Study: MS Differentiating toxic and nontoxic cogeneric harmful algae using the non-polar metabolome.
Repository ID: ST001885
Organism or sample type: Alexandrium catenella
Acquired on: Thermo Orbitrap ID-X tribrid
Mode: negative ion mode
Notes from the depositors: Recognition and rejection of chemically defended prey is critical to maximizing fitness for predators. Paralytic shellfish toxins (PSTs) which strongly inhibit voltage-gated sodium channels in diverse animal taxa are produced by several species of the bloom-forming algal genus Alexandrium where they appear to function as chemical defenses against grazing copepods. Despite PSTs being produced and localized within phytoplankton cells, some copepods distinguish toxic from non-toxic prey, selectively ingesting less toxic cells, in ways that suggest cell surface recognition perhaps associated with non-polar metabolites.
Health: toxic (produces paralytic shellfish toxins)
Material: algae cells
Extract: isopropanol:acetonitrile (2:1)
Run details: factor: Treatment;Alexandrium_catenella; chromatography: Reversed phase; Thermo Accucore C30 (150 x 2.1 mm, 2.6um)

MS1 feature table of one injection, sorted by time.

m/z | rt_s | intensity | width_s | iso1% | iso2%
900.658 | 322 | 4.5e5 | 5 | 77 | 26
945.498 | 322 | 1.5e5 | 8 | - | -
843.490 | 322 | 1.4e5 | 5 | 63 | -
1354.006 | 322 | 1.4e5 | 3 | 95 | -
433.012 | 322 | 1.2e5 | 80 | - | -
728.516 | 323 | 5.2e5 | 8 | - | -
685.505 | 323 | 2.9e5 | 7 | 43 | -
796.503 | 323 | 2.0e5 | 3 | - | -
800.626 | 323 | 1.4e5 | 6 | - | -
570.510 | 323 | 1.2e5 | 3 | - | -
667.515 | 323 | 9.8e4 | 3 | - | -
675.476 | 323 | 4.7e5 | 3 | 31 | 26
985.543 | 323 | 4.4e5 | 3 | - | -
929.493 | 323 | 2.7e5 | 6 | 82 | -
1060.497 | 323 | 1.3e5 | 10 | - | -
1051.527 | 323 | 9.3e4 | 8 | - | -
972.668 | 324 | 2.3e5 | 10 | - | -
1086.505 | 324 | 2.2e5 | 4 | - | -
173.435 | 324 | 2.0e5 | 5 | - | -
1911.072 | 324 | 1.9e5 | 6 | - | -
871.634 | 325 | 1.5e5 | 6 | 68 | -
1868.054 | 325 | 1.1e5 | 4 | - | -
1752.118 | 325 | 9.6e4 | 4 | 154 | -
991.505 | 325 | 5.3e5 | 8 | - | -
986.514 | 325 | 3.3e5 | 4 | 88 | 24
895.577 | 325 | 2.8e5 | 11 | - | -
817.561 | 325 | 2.5e5 | 6 | - | -
941.567 | 325 | 2.3e5 | 5 | 59 | -
923.508 | 325 | 1.8e5 | 3 | 85 | -
1163.709 | 325 | 1.4e5 | 19 | 91 | 40
1066.542 | 325 | 1.1e5 | 5 | 76 | -
767.568 | 325 | 1.0e5 | 11 | - | -
818.564 | 326 | 3.7e5 | 6 | 50 | 13
1848.041 | 326 | 3.3e5 | 3 | 129 | -
1908.065 | 326 | 2.2e5 | 6 | 133 | -
170.833 | 326 | 2.1e5 | 7 | - | -
924.522 | 326 | 1.9e5 | 3 | 53 | -
172.830 | 326 | 1.7e5 | 5 | - | -
987.658 | 326 | 1.3e5 | 11 | - | -
844.579 | 326 | 8.3e4 | 3 | - | -
1726.100 | 326 | 4.7e5 | 4 | 131 | 85
1869.054 | 326 | 2.1e5 | 4 | 112 | 75
1680.095 | 326 | 1.5e5 | 4 | 101 | 51
156.981 | 326 | 1.2e5 | 8 | - | -
1838.061 | 326 | 1.2e5 | 4 | 145 | -
923.519 | 326 | 1.1e5 | 6 | - | -
971.665 | 327 | 3.5e5 | 9 | - | -
173.436 | 327 | 2.5e5 | 5 | - | -
1013.514 | 327 | 1.6e5 | 6 | 71 | -
1061.623 | 327 | 1.5e5 | 6 | 74 | -
963.501 | 327 | 1.0e5 | 3 | - | -
1558.151 | 327 | 8.7e4 | 4 | 146 | -
992.508 | 327 | 3.2e5 | 8 | 34 | -
999.535 | 327 | 1.9e5 | 3 | 69 | -
1892.070 | 327 | 1.9e5 | 4 | 154 | -
467.284 | 327 | 1.1e5 | 6 | - | -
858.595 | 328 | 3.1e5 | 4 | 45 | -
871.568 | 328 | 2.0e5 | 7 | 28 | -
1059.493 | 328 | 1.8e5 | 6 | - | -
168.836 | 328 | 1.5e5 | 8 | - | -
691.500 | 328 | 8.5e4 | 4 | - | -
1045.681 | 328 | 3.0e5 | 11 | 67 | -
887.626 | 328 | 1.5e5 | 4 | 75 | -
1380.021 | 328 | 1.4e5 | 4 | 96 | 57
1274.876 | 328 | 1.2e5 | 3 | - | -
1041.582 | 328 | 1.2e5 | 3 | 75 | -
1765.951 | 328 | 1.1e5 | 40 | - | -
895.505 | 328 | 8.4e4 | 6 | - | -
701.492 | 329 | 4.5e5 | 6 | 52 | 26
1071.697 | 329 | 1.8e5 | 7 | 51 | -
1013.673 | 329 | 1.2e5 | 6 | 73 | -
1131.604 | 329 | 1.1e5 | 3 | 67 | -
1876.041 | 329 | 1.1e5 | 3 | 138 | -
1378.044 | 329 | 1.0e5 | 4 | - | -
1618.037 | 329 | 3.8e5 | 3 | 106 | 59
981.523 | 329 | 2.6e5 | 8 | 82 | -
837.568 | 329 | 1.6e5 | 4 | 44 | -
1273.874 | 329 | 9.3e4 | 3 | - | -
565.047 | 329 | 8.6e4 | 19 | - | -
1082.773 | 329 | 8.4e4 | 3 | - | -
633.557 | 330 | 3.8e5 | 4 | 43 | 22
1027.566 | 330 | 1.6e5 | 4 | 60 | -
822.519 | 330 | 1.3e5 | 7 | - | -
1009.699 | 330 | 1.1e5 | 6 | - | -
351.008 | 330 | 1.0e5 | 7 | - | -
758.537 | 330 | 9.6e4 | 3 | - | -
1406.037 | 331 | 1.8e5 | 4 | 92 | 54
1019.501 | 331 | 1.7e5 | 5 | 69 | -
341.145 | 331 | 1.1e5 | 12 | - | -
881.574 | 331 | 8.6e4 | 4 | 59 | -
345.104 | 331 | 2.2e5 | 13 | - | -
896.580 | 331 | 2.0e5 | 11 | - | -
423.007 | 331 | 1.6e5 | 18 | - | -
200.859 | 331 | 1.1e5 | 8 | - | -
1025.550 | 331 | 1.0e5 | 4 | 67 | -
661.505 | 331 | 8.6e4 | 3 | - | -
595.542 | 332 | 9.1e4 | 7 | - | -
248.961 | 332 | 3.1e5 | 14 | - | -
440.998 | 332 | 9.6e4 | 14 | - | -
769.547 | 332 | 9.4e4 | 4 | 58 | -
1009.555 | 333 | 2.4e5 | 7 | 65 | -
809.579 | 333 | 9.1e4 | 7 | - | -
771.563 | 333 | 3.8e5 | 5 | 39 | -
273.017 | 333 | 1.0e5 | 18 | - | -
326.988 | 333 | 9.6e4 | 16 | - | -
991.581 | 333 | 9.2e4 | 9 | 75 | -
383.014 | 333 | 8.4e4 | 4 | - | -
212.911 | 334 | 1.5e5 | 8 | - | -
418.996 | 334 | 8.6e4 | 17 | - | -
796.563 | 334 | 8.4e4 | 3 | - | -
789.565 | 335 | 3.2e5 | 6 | 48 | 17
323.013 | 335 | 1.6e5 | 16 | - | -
337.029 | 335 | 1.2e5 | 17 | - | -
955.529 | 335 | 8.6e4 | 6 | - | -
299.099 | 336 | 4.0e5 | 17 | - | -
969.551 | 336 | 2.1e5 | 4 | - | -
696.471 | 336 | 1.7e5 | 3 | - | -
332.998 | 336 | 9.9e4 | 18 | - | -
759.488 | 336 | 9.4e4 | 4 | - | -
855.582 | 336 | 9.3e4 | 5 | 58 | -
683.032 | 336 | 8.4e4 | 11 | - | -
628.484 | 336 | 5.3e5 | 4 | 27 | -
691.500 | 336 | 5.2e5 | 4 | 31 | -
787.594 | 336 | 4.0e5 | 4 | 55 | -
797.579 | 336 | 2.1e5 | 6 | 52 | -
1153.942 | 336 | 1.9e5 | 2 | 69 | -
677.572 | 336 | 1.5e5 | 4 | 39 | -
645.495 | 336 | 1.5e5 | 4 | - | -
487.020 | 336 | 1.5e5 | 13 | - | -
593.082 | 336 | 1.1e5 | 11 | - | -
551.034 | 336 | 1.0e5 | 12 | - | -
437.023 | 337 | 1.6e5 | 16 | - | -
581.022 | 337 | 8.5e4 | 13 | - | -
1179.958 | 337 | 2.8e5 | 4 | 92 | 43
397.889 | 337 | 1.2e5 | 12 | - | -
795.563 | 338 | 2.5e5 | 11 | 48 | -
209.004 | 338 | 9.1e4 | 20 | - | -
1018.513 | 338 | 4.0e5 | 4 | 61 | 14
1088.664 | 338 | 1.9e5 | 6 | 68 | -
594.490 | 338 | 1.2e5 | 6 | - | -
528.511 | 338 | 1.1e5 | 6 | - | -
943.664 | 338 | 1.1e5 | 4 | 73 | -
1353.831 | 338 | 8.4e4 | 4 | - | -
805.620 | 339 | 4.3e5 | 4 | 53 | 13
1121.695 | 339 | 2.1e5 | 4 | 93 | 40
821.579 | 339 | 1.5e5 | 4 | 45 | -
959.683 | 339 | 9.0e4 | 5 | 66 | -
1111.788 | 339 | 8.4e4 | 4 | - | -
1231.973 | 339 | 4.0e5 | 4 | 86 | 29
1011.571 | 339 | 3.2e5 | 5 | 98 | 29
665.498 | 339 | 9.8e4 | 5 | - | -
1079.683 | 339 | 9.1e4 | 4 | 86 | -
1230.976 | 339 | 8.9e4 | 3 | - | -
1015.689 | 339 | 8.9e4 | 11 | 84 | 74
611.489 | 340 | 4.9e5 | 4 | 40 | -
981.524 | 340 | 4.3e5 | 6 | 80 | -
847.538 | 340 | 3.0e5 | 3 | 50 | -
975.944 | 340 | 2.6e5 | 3 | 73 | 23
1204.977 | 340 | 2.5e5 | 5 | - | -
987.561 | 340 | 1.8e5 | 4 | - | -
1061.624 | 340 | 1.6e5 | 4 | 85 | -
601.460 | 340 | 1.5e5 | 5 | - | -
1027.566 | 340 | 1.4e5 | 4 | 102 | -
1047.548 | 340 | 1.4e5 | 4 | 56 | -
241.218 | 340 | 1.4e5 | 3 | - | -
987.490 | 340 | 1.3e5 | 3 | - | -
949.678 | 340 | 1.2e5 | 4 | - | -
681.531 | 340 | 1.1e5 | 6 | - | -
1091.992 | 340 | 1.0e5 | 3 | - | -
861.610 | 340 | 9.8e4 | 4 | - | -
999.678 | 340 | 9.5e4 | 5 | 54 | -
1177.981 | 340 | 9.0e4 | 3 | - | -
913.642 | 340 | 8.8e4 | 5 | - | -
970.563 | 341 | 4.8e5 | 4 | 47 | 12
293.176 | 341 | 4.6e5 | 8 | 21 | -
1161.820 | 341 | 3.4e5 | 4 | 88 | 27
969.524 | 341 | 2.8e5 | 3 | 92 | -
745.578 | 341 | 2.6e5 | 4 | 64 | -
691.515 | 341 | 1.7e5 | 4 | 46 | -
942.660 | 341 | 1.6e5 | 5 | - | -
809.594 | 341 | 1.4e5 | 3 | 50 | -
907.667 | 341 | 9.6e4 | 3 | 55 | -
665.409 | 341 | 9.6e4 | 6 | - | -
529.031 | 341 | 9.6e4 | 39 | - | -
405.071 | 341 | 9.4e4 | 6 | - | -
1031.684 | 341 | 8.8e4 | 9 | 193 | -
180.973 | 341 | 8.5e4 | 10 | - | -
497.025 | 341 | 8.4e4 | 35 | - | -
971.666 | 341 | 5.2e5 | 4 | 68 | 11
969.561 | 341 | 4.7e5 | 4 | - | -
945.650 | 341 | 3.0e5 | 6 | 62 | -
542.491 | 341 | 2.4e5 | 5 | - | -
595.542 | 341 | 2.2e5 | 4 | 46 | -
1054.577 | 341 | 2.1e5 | 3 | 64 | -
1086.783 | 341 | 1.8e5 | 4 | 63 | -
993.560 | 341 | 1.5e5 | 4 | 63 | -
921.575 | 341 | 1.5e5 | 3 | - | -
1071.697 | 341 | 1.3e5 | 4 | 61 | -
983.683 | 341 | 1.2e5 | 6 | 84 | -
305.023 | 341 | 9.7e4 | 16 | - | -
